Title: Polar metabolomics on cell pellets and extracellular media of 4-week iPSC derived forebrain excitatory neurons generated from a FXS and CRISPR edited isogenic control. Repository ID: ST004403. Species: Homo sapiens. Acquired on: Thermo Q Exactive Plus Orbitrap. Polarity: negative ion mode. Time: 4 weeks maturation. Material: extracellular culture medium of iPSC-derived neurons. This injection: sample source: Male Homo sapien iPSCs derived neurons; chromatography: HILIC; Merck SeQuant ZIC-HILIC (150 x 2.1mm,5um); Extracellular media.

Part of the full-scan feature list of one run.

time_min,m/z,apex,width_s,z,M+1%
6.61,265.148,2.6e5,47,-,-
6.61,102.055,2.1e5,106,-,-
6.61,117.019,2.0e5,4,-,-
6.61,210.044,1.5e5,11,-,-
6.61,132.029,1.4e5,14,-,-
6.61,172.046,1.2e5,16,-,-
6.61,288.109,1.2e5,13,-,-
6.61,227.105,1.2e5,9,-,-
6.61,232.026,1.1e5,7,-,-
6.61,278.104,1.1e5,11,-,-
6.61,165.074,1.1e5,27,-,-
6.61,130.091,1.1e5,18,-,-
6.64,105.018,6.5e5,7,-,-
6.64,168.033,4.6e5,16,-,-
6.64,169.097,4.3e5,27,-,-
6.64,235.121,2.7e5,79,-,-
6.64,118.050,1.4e5,56,-,-
6.64,136.087,9.5e4,7,-,-
6.64,77.968,9.2e4,14,-,-
6.64,339.094,9.0e4,14,-,-
6.64,325.185,4.5e5,77,1,24
6.64,259.074,1.2e5,6,-,-
6.66,411.057,4.9e5,5,1,13
6.66,85.028,1.7e5,101,-,-
6.68,440.148,4.4e5,4,1,18
6.68,119.072,2.4e5,13,-,-
6.68,317.112,2.0e5,11,1,16
6.68,322.069,1.8e5,5,-,-
6.68,135.011,1.7e5,40,-,-
6.68,236.105,1.3e5,21,1,17
6.68,185.154,1.1e5,47,-,-
6.68,448.180,1.0e5,6,-,-
6.68,489.035,9.4e4,6,-,-
6.68,198.954,9.4e4,11,-,-
6.71,75.007,3.9e5,6,-,-
6.71,180.057,2.0e5,9,-,-
6.71,114.043,1.8e5,7,-,-
6.71,123.044,1.3e5,39,-,-
6.73,405.105,4.5e5,14,1,19
6.73,586.180,2.8e5,9,1,36
